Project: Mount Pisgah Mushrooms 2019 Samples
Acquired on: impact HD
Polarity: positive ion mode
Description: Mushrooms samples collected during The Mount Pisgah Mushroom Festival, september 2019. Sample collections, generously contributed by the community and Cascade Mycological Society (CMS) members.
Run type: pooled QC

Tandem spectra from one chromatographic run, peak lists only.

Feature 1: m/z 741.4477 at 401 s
123.0889 (71), 163.9895 (70), 263.2218 (66), 306.2662 (65), 461.1995 (421), 462.2012 (89), 575.4981 (77), 597.4837 (129), 599.5020 (318), 600.5033 (322), 601.5154 (157), 603.5350 (327), 739.4590 (71), 741.4462 (999)

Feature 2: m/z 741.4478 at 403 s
109.0735 (60), 124.9130 (126), 163.9866 (72), 176.0446 (66), 461.1981 (318), 462.2050 (76), 599.5023 (314), 600.5082 (150), 601.5149 (90), 602.5255 (82), 603.5343 (185), 604.5380 (69), 695.4697 (104), 741.4465 (999)

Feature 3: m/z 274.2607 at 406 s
88.0441 (196), 102.0608 (65), 105.0403 (116), 106.0563 (159), 129.0402 (59), 133.0742 (60), 190.0963 (47), 218.0891 (116), 230.2326 (50), 254.2310 (46), 256.2460 (178), 274.2591 (999)

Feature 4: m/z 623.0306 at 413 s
289.9297 (82), 331.9435 (134), 351.9484 (102), 393.9629 (245), 413.9697 (137), 415.9651 (121), 455.9812 (181), 457.9828 (65), 475.9891 (215), 477.9856 (343), 540.0026 (970), 541.0056 (85), 558.0139 (307), 623.0302 (999)

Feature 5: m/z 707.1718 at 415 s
221.0901 (10), 277.2047 (15), 281.0453 (9), 355.0672 (9), 356.0621 (9), 357.0583 (11), 361.0145 (11), 437.1901 (15), 495.2654 (14), 589.5119 (11), 613.4818 (24), 622.0298 (14), 704.4824 (9), 707.1691 (999)

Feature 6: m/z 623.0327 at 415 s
331.9432 (120), 353.9456 (56), 393.9645 (150), 413.9714 (118), 415.9623 (93), 455.9818 (168), 457.9836 (58), 475.9856 (159), 477.9851 (315), 478.9788 (47), 540.0028 (830), 541.0024 (129), 558.0143 (352), 623.0311 (999)

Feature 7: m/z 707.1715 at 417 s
105.0404 (17), 107.0550 (20), 137.1086 (22), 176.0450 (34), 294.1996 (18), 299.0486 (17), 357.0557 (37), 438.1331 (16), 495.2628 (16), 551.3300 (21), 607.3911 (31), 613.4819 (46), 622.0237 (20), 707.1725 (999)

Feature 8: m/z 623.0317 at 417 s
289.9313 (67), 331.9420 (120), 351.9504 (62), 393.9644 (170), 413.9688 (77), 415.9669 (95), 455.9789 (123), 457.9771 (47), 475.9858 (146), 477.9851 (283), 540.0040 (869), 541.0036 (98), 558.0161 (316), 623.0317 (999)

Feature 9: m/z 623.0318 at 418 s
269.9211 (67), 331.9430 (84), 351.9500 (78), 393.9615 (253), 413.9694 (104), 415.9651 (153), 455.9815 (218), 475.9921 (238), 477.9837 (458), 478.9724 (74), 540.0044 (999), 541.0126 (123), 558.0133 (368), 623.0303 (958)

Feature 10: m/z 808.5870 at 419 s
146.9573 (644), 184.0518 (383), 207.9776 (139), 291.1051 (74), 603.5287 (203), 604.5350 (179), 625.5175 (657), 626.5212 (325), 749.5078 (466), 750.5190 (263), 751.5150 (111), 805.5782 (144), 806.5659 (120), 808.5873 (999)

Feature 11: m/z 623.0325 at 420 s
289.9330 (69), 331.9441 (103), 333.9387 (64), 351.9467 (89), 393.9648 (182), 413.9693 (127), 415.9652 (107), 455.9830 (185), 475.9888 (169), 477.9857 (369), 540.0035 (830), 541.0047 (97), 558.0162 (305), 623.0315 (999)

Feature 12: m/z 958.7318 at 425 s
384.2217 (999), 385.2247 (243), 958.7345 (171)
